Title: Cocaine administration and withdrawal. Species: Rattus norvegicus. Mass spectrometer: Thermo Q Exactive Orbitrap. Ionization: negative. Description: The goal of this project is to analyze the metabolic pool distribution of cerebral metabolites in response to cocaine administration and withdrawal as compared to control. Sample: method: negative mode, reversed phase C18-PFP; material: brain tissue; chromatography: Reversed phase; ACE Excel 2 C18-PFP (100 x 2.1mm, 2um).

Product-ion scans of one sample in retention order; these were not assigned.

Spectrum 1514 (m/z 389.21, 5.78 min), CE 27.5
147.02 16
271.30 36
297.18 999
315.20 785

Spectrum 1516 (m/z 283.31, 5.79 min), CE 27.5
83.01 108
135.03 142
159.01 78
174.03 669
185.14 76
187.12 291
189.04 128
199.01 315
265.15 999
266.13 133

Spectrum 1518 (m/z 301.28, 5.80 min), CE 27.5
163.15 10
203.17 61
223.16 11
257.21 999
283.20 44

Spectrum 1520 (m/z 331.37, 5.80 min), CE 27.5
313.23 999
314.33 226
331.31 46

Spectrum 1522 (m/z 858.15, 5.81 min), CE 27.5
279.23 647
415.21 428
577.29 999
578.38 371
709.25 187
710.55 244
735.42 284
736.59 227
794.34 730
795.56 550

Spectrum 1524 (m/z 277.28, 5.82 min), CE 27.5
179.18 61
204.99 24
218.92 12
233.19 999
234.19 49
257.15 28
259.11 312
260.21 59
261.36 14
275.23 21

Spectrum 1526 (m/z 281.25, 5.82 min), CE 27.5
96.92 144
183.21 89
235.61 135
236.41 106
237.23 157
261.31 98
262.23 385
263.22 999
264.27 395
281.26 978

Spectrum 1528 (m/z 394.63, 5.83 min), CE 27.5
277.10 174
303.23 116
319.38 338
337.25 172
338.30 999
349.41 123
351.27 256
365.50 136
375.29 148
377.49 340

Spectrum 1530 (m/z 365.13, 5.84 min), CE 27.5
273.21 999
291.17 322

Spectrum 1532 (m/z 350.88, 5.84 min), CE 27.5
233.19 999
259.18 241
277.16 699
335.24 101
336.22 65
337.22 12

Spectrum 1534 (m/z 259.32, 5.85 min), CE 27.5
82.96 501
97.01 353
108.94 355
145.92 237
159.03 225
163.07 207
231.12 473
239.15 999
240.13 208
241.11 250

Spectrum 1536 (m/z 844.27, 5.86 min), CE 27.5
697.57 252
723.45 595
724.40 123
767.53 76
768.59 51
782.47 999
792.56 627
793.50 223
794.66 43
808.59 22

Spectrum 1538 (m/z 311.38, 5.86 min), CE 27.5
182.99 80
255.10 34
293.23 999
294.40 138
311.29 316

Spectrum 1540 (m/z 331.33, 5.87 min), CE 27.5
313.28 999
314.22 169
331.30 29

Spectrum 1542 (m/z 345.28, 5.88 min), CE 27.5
313.28 999
314.33 198
327.29 11
331.27 47
332.38 13

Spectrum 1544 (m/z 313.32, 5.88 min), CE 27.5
185.08 39
228.85 82
268.01 27
271.26 32
280.99 27
294.30 999
295.29 600
296.29 82
298.02 49
313.14 28

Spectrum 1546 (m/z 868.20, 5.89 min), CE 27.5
720.49 60
721.49 233
747.53 351
748.41 75
790.46 417
791.47 247
804.64 138
805.94 260
806.59 999
808.40 111

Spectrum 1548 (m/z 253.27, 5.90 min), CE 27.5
82.97 12
97.11 11
235.20 163
236.14 41
253.19 999

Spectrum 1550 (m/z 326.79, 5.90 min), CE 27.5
182.97 294
183.93 88
282.30 101
283.28 899
291.33 65
293.94 83
295.30 134
307.25 129
309.24 646
325.25 999

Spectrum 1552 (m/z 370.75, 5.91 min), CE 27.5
253.20 279
311.19 210
312.22 521
313.29 376
326.23 447
327.31 215
350.50 195
352.35 244
353.38 668
354.32 999

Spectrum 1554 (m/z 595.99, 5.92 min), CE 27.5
243.28 42
277.11 50
435.26 999
461.44 37
463.37 296
464.50 85
505.35 317
506.36 119
564.58 36
577.59 49

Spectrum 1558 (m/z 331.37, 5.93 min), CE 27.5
313.37 999
314.37 152
331.31 32

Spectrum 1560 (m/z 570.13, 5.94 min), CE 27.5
365.12 10
409.25 999
435.26 27

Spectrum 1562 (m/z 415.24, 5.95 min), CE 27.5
147.08 16
183.03 11
269.24 15
279.29 12
281.14 18
297.29 123
323.22 999
341.17 962
371.29 23
397.24 11

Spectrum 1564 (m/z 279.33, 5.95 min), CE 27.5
83.00 21
96.97 14
233.14 25
234.40 16
243.22 36
259.13 52
260.25 24
261.21 999
262.15 220
279.28 53

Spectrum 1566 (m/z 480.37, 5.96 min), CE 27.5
408.26 85
409.36 999
410.37 15
421.36 22
422.50 13
423.47 77
424.38 638
425.37 84
437.41 34

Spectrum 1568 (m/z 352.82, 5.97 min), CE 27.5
295.14 43
296.27 86
309.27 223
310.26 522
311.26 45
336.28 157
337.29 999
338.31 190
347.45 46
351.29 62

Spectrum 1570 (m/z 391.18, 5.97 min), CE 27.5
147.03 16
273.24 20
299.25 999
317.23 431

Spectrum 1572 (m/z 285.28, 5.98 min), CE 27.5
123.06 55
159.07 105
161.12 64
174.06 879
175.13 72
189.15 119
201.03 183
265.18 87
267.19 999
268.24 234

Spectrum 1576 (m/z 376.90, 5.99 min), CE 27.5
259.22 999
285.19 266
303.14 891

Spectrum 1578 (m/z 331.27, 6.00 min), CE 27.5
313.25 999
314.31 229
331.26 43

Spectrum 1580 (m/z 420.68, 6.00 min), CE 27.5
325.29 81
326.36 88
327.28 271
343.28 76
344.32 195
345.37 999
387.28 68
401.39 104
402.29 79
403.31 84

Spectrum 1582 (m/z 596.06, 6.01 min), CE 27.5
435.37 999
461.32 49
463.27 200
464.34 36
476.53 15
505.32 189
506.38 61
522.63 20
562.71 38
564.65 47

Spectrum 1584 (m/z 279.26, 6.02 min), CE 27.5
83.13 11
243.12 38
259.31 35
261.23 999
262.31 178
279.42 51

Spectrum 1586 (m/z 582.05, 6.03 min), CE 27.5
435.30 999
461.30 52
506.27 14
520.27 16

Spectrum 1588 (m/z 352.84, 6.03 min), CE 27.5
278.82 150
295.03 121
322.00 102
323.42 335
325.21 102
333.38 105
336.11 999
337.25 786
338.18 275
347.40 231

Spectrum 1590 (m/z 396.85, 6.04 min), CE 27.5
279.20 153
351.38 178
353.28 268
363.51 142
366.15 121
369.11 999
370.08 228
377.48 185
379.28 156
397.17 118

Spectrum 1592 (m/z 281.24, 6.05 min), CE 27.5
208.23 11
223.03 18
244.21 35
260.41 55
262.20 999
263.34 156
281.36 33

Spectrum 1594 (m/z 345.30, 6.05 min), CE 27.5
313.27 999
314.35 209
327.29 11
331.25 49
332.36 12

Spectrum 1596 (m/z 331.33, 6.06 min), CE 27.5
313.28 999
314.27 229
331.28 43

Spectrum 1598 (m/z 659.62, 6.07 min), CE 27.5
277.22 95
279.10 102
281.26 141
365.28 503
598.62 251
616.67 82
627.53 999
628.67 489
641.41 372
642.50 197

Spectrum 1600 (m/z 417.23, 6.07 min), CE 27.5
325.31 442
343.32 999

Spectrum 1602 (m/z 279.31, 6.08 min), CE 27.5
96.90 15
226.23 12
234.27 37
235.31 18
259.13 64
260.12 22
261.21 999
262.27 238
279.24 51

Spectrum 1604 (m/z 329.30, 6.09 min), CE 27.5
231.14 72
251.26 28
285.27 999
286.35 44
293.31 13
311.23 90
312.34 18

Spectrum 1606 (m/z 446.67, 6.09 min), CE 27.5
191.08 98
295.30 46
313.32 999
314.28 250
315.33 51
415.40 327
416.36 114
417.37 44
427.36 110
428.38 48

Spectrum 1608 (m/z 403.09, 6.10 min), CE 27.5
148.91 130
284.14 34
285.35 349
311.28 123
313.24 853
314.31 131
329.22 513
331.25 65
387.30 999
388.37 248

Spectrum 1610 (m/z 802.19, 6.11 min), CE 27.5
327.15 98
655.33 270
669.65 280
670.69 214
681.44 759
682.43 161
725.36 128
726.56 226
740.40 999
742.40 251

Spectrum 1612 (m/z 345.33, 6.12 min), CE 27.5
313.30 999
314.30 197
331.25 49
332.30 11

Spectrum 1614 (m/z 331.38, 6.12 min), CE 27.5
313.30 999
314.34 226
331.35 39

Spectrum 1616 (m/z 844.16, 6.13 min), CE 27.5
697.50 208
723.43 572
724.31 156
767.47 164
768.59 103
780.29 157
781.74 242
782.58 999
792.43 303
794.42 256

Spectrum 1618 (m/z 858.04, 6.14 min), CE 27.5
285.11 18
709.41 271
710.43 87
735.40 393
736.44 208
737.39 51
779.42 55
780.46 46
794.43 999
795.64 284

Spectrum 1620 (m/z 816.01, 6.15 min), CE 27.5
255.33 270
640.86 253
731.40 362
752.11 436
755.93 622
757.63 262
771.28 344
779.88 274
782.40 999
783.34 639

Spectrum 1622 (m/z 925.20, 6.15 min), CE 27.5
487.21 84
494.25 32
663.17 319
664.21 66
837.20 999
838.14 155
863.97 20
894.76 21
903.44 46
904.21 54

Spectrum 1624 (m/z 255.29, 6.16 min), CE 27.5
97.08 8
193.16 9
208.39 13
211.11 22
226.29 14
236.19 26
237.21 190
238.31 11
252.92 11
255.27 999

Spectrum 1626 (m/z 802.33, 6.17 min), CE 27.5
655.52 352
669.67 67
670.62 36
681.45 999
682.49 164
725.45 97
726.52 20
738.73 13
739.61 149
740.45 939

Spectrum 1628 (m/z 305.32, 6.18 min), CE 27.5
190.92 15
207.16 42
261.20 999
262.18 67
276.54 16
285.30 38
286.49 62
287.19 357
288.23 92
303.18 59

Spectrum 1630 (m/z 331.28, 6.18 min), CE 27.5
313.32 999
314.24 220
331.28 41

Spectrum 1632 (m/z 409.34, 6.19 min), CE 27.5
335.23 999
336.25 215
349.37 36
351.64 11
352.43 29
353.23 15
391.29 85
392.36 42
394.36 15

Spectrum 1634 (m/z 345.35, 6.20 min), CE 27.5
313.25 999
314.24 231
327.17 13
331.24 44
332.32 12

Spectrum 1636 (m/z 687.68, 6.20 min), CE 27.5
253.42 164
339.47 166
365.30 999
366.21 185
375.33 169
393.20 648
626.55 603
627.53 247
644.43 619
645.38 214

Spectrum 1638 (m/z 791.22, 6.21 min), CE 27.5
403.66 30
487.32 29
570.61 15
657.05 18
699.59 999
700.57 538
701.68 209
773.57 25
774.52 23
775.68 23

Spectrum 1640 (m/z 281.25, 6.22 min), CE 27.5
135.20 46
155.23 69
181.01 88
223.31 53
237.12 46
262.22 707
263.16 728
264.39 53
267.15 82
281.23 999

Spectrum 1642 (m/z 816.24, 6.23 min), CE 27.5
255.25 43
738.46 41
753.08 87
753.89 61
756.61 40
771.33 999
772.19 104
775.36 49
782.56 138
783.53 45

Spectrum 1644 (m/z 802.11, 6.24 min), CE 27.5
474.00 168
655.51 177
669.57 999
670.54 344
681.38 591
726.64 300
738.37 557
739.36 844
740.52 738
757.51 184

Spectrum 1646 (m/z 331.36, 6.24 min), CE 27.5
313.36 999
314.35 147
331.26 31

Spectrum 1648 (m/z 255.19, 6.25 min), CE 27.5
211.70 18
219.28 7
237.23 193
238.40 33
240.05 8
255.21 999

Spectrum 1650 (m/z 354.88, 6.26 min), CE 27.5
243.23 82
249.10 73
255.18 86
281.11 165
295.02 134
310.08 157
311.23 999
314.97 173
324.46 77
336.91 204

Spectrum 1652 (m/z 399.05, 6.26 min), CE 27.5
281.22 663
284.97 291
294.88 578
331.13 999
354.10 182
366.17 228
366.97 349
370.09 440
371.16 522
383.19 177

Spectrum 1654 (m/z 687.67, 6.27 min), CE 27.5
256.21 277
365.27 716
366.24 415
393.31 604
580.95 228
626.53 999
644.63 664
648.93 753
665.72 739
666.45 719

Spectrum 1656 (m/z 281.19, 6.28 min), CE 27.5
197.19 80
236.79 218
247.32 57
251.35 70
253.00 118
254.14 81
262.14 97
263.29 999
264.21 130
281.13 817

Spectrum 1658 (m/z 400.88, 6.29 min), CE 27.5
294.89 949
295.94 39
400.93 999

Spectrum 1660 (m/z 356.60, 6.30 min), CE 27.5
224.76 54
294.95 999
296.01 87
311.12 159
312.08 390
312.83 874
333.83 232
334.84 157
336.86 95
337.61 67

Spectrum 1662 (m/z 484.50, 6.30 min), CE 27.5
378.93 51
400.77 16
440.82 999
441.89 62
453.11 39
458.84 27
463.15 28
465.08 12
467.04 38
474.42 16

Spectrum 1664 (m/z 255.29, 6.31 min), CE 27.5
165.94 35
210.01 23
211.08 50
225.57 41
228.15 34
234.71 34
236.23 28
237.16 268
238.14 40
255.20 999

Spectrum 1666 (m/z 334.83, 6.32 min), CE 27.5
290.90 14
294.82 999
295.91 31
324.93 13

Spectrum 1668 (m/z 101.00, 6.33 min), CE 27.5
56.99 256
100.95 999

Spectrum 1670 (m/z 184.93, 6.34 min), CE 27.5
88.99 454
90.01 168
96.90 181
114.84 184
138.90 146
139.90 143
141.05 570
166.34 142
166.96 999
185.15 524

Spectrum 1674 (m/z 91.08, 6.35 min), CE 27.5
58.90 45
70.99 55
88.90 39
90.95 999

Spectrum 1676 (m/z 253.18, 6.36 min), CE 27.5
142.90 44
178.86 56
193.07 43
208.93 116
224.11 67
224.87 42
235.02 999
236.18 97
244.01 50
253.25 385

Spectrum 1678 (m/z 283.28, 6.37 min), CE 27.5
139.11 140
238.86 999
242.95 472
252.20 171
256.07 136
260.81 125
263.84 320
264.90 765
265.62 106
283.19 646

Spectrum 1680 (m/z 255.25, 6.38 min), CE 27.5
183.95 14
191.90 22
192.97 13
210.99 55
227.10 22
236.21 114
236.96 999
237.88 54
247.15 13
255.32 415

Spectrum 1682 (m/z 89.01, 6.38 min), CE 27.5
88.87 999

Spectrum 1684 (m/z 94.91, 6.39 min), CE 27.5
93.98 69
94.88 999

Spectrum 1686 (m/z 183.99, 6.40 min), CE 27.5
69.01 115
89.04 999
100.93 147
139.03 942
139.88 258
140.91 144
152.87 160
155.97 117
165.01 374
167.01 159

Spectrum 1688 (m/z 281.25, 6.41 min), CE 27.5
234.99 202
236.82 999
258.34 210
259.00 227
262.12 543
262.75 940
263.49 255
271.31 356
272.15 544
281.14 440

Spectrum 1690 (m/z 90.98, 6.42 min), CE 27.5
58.96 49
70.95 96
88.90 39
90.93 999

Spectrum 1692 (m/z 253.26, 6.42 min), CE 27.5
111.85 21
192.20 44
204.86 18
209.23 27
220.86 25
222.79 17
231.14 48
234.82 999
235.84 98
252.96 163

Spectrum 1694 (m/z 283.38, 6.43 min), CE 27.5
202.73 162
238.83 805
264.46 511
265.34 999
266.14 328
268.34 180
273.62 647
275.00 433
283.05 712
283.70 147

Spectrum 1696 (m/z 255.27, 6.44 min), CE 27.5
208.94 16
211.08 40
236.82 999
237.90 65
241.05 17
246.22 29
247.05 45
255.06 342

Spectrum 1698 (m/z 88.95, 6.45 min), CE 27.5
87.92 20
88.89 999

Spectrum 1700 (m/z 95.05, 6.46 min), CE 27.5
93.96 53
94.88 999

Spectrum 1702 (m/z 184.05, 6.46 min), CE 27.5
88.99 835
100.97 229
125.07 155
138.96 999
140.15 330
141.19 201
143.12 194
152.86 201
155.01 284
165.06 519

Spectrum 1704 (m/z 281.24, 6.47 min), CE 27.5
224.34 116
236.94 413
253.09 183
258.30 185
260.14 258
262.23 294
263.04 952
264.14 218
271.75 910
280.98 999

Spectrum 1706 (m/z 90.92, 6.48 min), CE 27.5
58.89 54
71.00 81
88.98 41
90.94 999

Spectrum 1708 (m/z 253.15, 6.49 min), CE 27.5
100.67 16
179.03 16
207.08 20
208.85 51
230.95 30
234.80 999
235.84 102
244.25 94
245.00 21
253.12 201

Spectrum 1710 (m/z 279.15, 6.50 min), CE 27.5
232.75 115
235.00 909
255.84 145
260.09 176
261.10 999
265.69 192
268.80 301
269.79 320
270.81 283
278.91 401

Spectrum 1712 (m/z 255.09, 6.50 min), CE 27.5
181.32 37
211.14 59
212.59 27
236.17 183
236.91 999
237.95 73
240.22 22
245.63 62
246.88 103
255.21 268

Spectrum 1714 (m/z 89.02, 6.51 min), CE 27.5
87.98 57
88.94 999

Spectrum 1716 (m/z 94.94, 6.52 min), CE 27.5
94.10 89
94.89 999

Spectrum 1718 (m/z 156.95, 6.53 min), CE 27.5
111.05 11
113.02 112
138.36 17
139.22 47
157.08 999
